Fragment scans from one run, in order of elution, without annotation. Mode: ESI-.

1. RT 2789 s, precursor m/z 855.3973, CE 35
710.4578 100
711.4505 47
740.4117 48
741.4522 22
807.4518 19
808.4776 14
825.4713 50
826.5047 30
837.4422 76
838.4316 42

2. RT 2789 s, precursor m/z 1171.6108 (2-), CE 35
1315.3926 88
1866.0839 22
1916.6569 39
1954.8466 29
1970.8121 29
1972.2605 32
1973.9542 20
1975.1246 52
1988.9994 56
1998.7167 100

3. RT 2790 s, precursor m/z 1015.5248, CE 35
608.4561 5
620.5901 1
638.4154 7
697.5894 1
698.4585 5
715.4291 18
716.5317 3
985.5239 100
997.5166 15
998.5653 2

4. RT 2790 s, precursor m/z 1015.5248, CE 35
608.4650 7
638.4343 10
639.4525 4
698.4168 7
715.4591 26
716.4371 17
985.5466 100
986.5537 87
997.5261 19
998.5588 17

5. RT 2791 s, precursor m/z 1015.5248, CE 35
638.4805 4
639.4513 6
699.5011 4
715.5138 7
716.4557 16
717.4506 7
986.5775 100
987.5808 36
998.5602 17
999.5170 8

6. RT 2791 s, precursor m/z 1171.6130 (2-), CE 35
932.6400 51
1154.4712 52
1756.3137 21
1886.5315 17
1928.7948 22
1938.2460 16
1941.4906 22
1975.4758 100
1984.0017 32
1997.6327 20

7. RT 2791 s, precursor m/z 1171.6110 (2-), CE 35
835.6931 2
961.7664 2
1063.0812 2
1962.6218 2
1970.4982 100
1986.1622 1
1992.4418 5
1995.3035 2
1995.9626 2
1999.0266 2

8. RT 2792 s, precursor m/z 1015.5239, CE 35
638.4301 5
639.4654 7
699.5015 5
715.4781 7
716.4748 18
717.4554 12
986.6099 100
987.5398 80
998.5605 19
999.5476 15

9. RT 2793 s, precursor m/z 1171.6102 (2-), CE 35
753.6962 44
759.9459 100
1110.4330 36
1153.8813 40
1542.7653 51
1797.0886 38
1943.9866 58
1946.4050 32
1972.2903 59
1979.3517 49

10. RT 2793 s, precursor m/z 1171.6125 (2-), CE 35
944.7974 25
1073.7450 38
1152.9844 67
1154.9609 40
1552.8694 39
1787.2701 22
1899.2463 58
1906.2687 100
1946.2399 71
1950.2020 20

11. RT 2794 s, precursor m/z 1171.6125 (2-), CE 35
477.5642 12
974.7385 30
975.6483 33
1007.1521 13
1018.9026 26
1153.9080 13
1914.9216 24
1950.4227 11
1982.1432 17
1985.3231 100

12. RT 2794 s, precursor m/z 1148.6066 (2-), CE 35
534.5023 11
958.5676 17
1043.6981 13
1073.6299 32
1082.6898 13
1118.7061 20
1124.9030 26
1133.8301 100
1223.6648 43
1320.5679 23

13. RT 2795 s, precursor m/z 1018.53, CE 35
609.4642 5
639.4550 6
700.4717 5
716.4598 7
717.4602 17
718.4388 10
987.5105 100
988.5859 77
999.5950 17
1000.5718 16

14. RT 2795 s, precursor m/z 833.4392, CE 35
354.3159 2
478.4044 12
482.4675 100
589.3679 2
595.4388 5
658.4791 9
702.4241 7
769.6279 2
771.4592 3
815.5120 32

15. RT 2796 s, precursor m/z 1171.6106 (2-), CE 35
381.4758 29
871.9058 31
1026.8032 100
1056.8085 92
1085.9041 78
1126.5892 86
1152.3376 22
1154.7924 52
1845.3676 21
1971.4901 49

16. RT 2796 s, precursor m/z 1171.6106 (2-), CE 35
817.8253 21
921.9402 23
1026.5385 74
1129.8231 23
1855.0238 34
1882.9203 17
1917.3733 100
1963.1725 32
1976.1326 33
1977.3372 29

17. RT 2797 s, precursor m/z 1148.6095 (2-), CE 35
958.6196 16
976.4960 12
1043.6558 12
1073.5742 34
1082.7551 16
1118.7673 19
1124.7457 25
1133.7573 100
1223.6384 42
1320.6194 30

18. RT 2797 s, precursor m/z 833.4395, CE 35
354.2423 2
371.3898 1
478.4525 11
482.3512 100
589.4743 2
595.4713 4
658.4993 8
702.4357 9
771.5489 3
815.4477 32

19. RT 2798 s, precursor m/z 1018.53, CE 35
638.4465 3
639.4919 5
700.4441 4
716.4846 9
717.4689 15
718.4706 9
987.5625 100
988.6279 60
999.5294 18
1000.5491 14

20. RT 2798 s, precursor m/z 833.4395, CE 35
478.2384 11
479.3957 3
482.3579 100
483.3714 25
595.5053 5
658.3652 8
702.3233 7
703.4243 3
815.4845 33
816.4364 11

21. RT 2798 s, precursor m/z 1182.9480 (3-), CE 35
1139.4481 6
1144.0294 15
1148.0966 8
1154.0876 37
1158.9015 27
1162.7050 15
1168.6957 100
1323.0024 6
1485.2904 6
1956.9156 10

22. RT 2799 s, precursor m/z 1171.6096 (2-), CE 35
383.0443 52
791.4738 86
841.3481 26
1044.9019 24
1127.7440 35
1597.3177 31
1958.7548 64
1961.5685 44
1965.9532 41
1989.5519 100

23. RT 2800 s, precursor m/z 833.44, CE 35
354.2357 3
371.3553 2
477.6878 2
478.3215 10
482.3989 100
595.4991 6
658.4898 10
702.4395 8
771.4826 3
815.4586 33

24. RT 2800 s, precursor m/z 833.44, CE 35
354.1682 3
478.2808 12
482.3499 100
483.4283 18
595.4454 4
658.4275 9
659.5094 3
702.4235 8
815.4288 32
816.4106 12

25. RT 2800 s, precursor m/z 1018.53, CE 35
639.4515 4
640.4974 4
700.5166 3
716.4706 7
717.4969 17
718.4681 7
987.5677 100
988.5759 38
999.5349 18
1000.5366 9

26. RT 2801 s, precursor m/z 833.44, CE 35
478.3096 8
479.3329 11
482.3809 74
483.3593 100
484.4346 14
596.4818 7
659.4402 11
703.3649 11
816.4459 51
817.4333 10

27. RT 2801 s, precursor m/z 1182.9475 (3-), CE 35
1129.3525 4
1138.0334 6
1143.9109 6
1147.9713 5
1152.6344 6
1153.9573 29
1158.6610 26
1162.6125 14
1168.6628 100
1970.4235 26

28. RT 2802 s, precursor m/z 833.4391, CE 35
354.2760 3
478.3395 11
482.3726 100
483.3685 23
595.4670 5
658.4365 9
659.3954 3
702.3560 8
815.4406 36
816.5601 14

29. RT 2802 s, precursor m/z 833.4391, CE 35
478.2869 11
479.3964 11
482.3705 70
483.3394 100
484.3744 13
659.4658 12
703.3661 9
772.4977 4
816.4537 57
817.5478 11

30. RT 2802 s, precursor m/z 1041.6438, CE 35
468.4380 6
572.4934 11
668.5696 15
678.5656 24
686.4753 100
782.5586 3
791.7289 3
799.6162 5
895.5591 5
1023.6733 20

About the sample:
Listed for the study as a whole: food metagenome, blank sample
Acquired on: LTQ-FT (Thermo Fisher Scientific)
Run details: organism: food metagenome; food: Yogurt
Title: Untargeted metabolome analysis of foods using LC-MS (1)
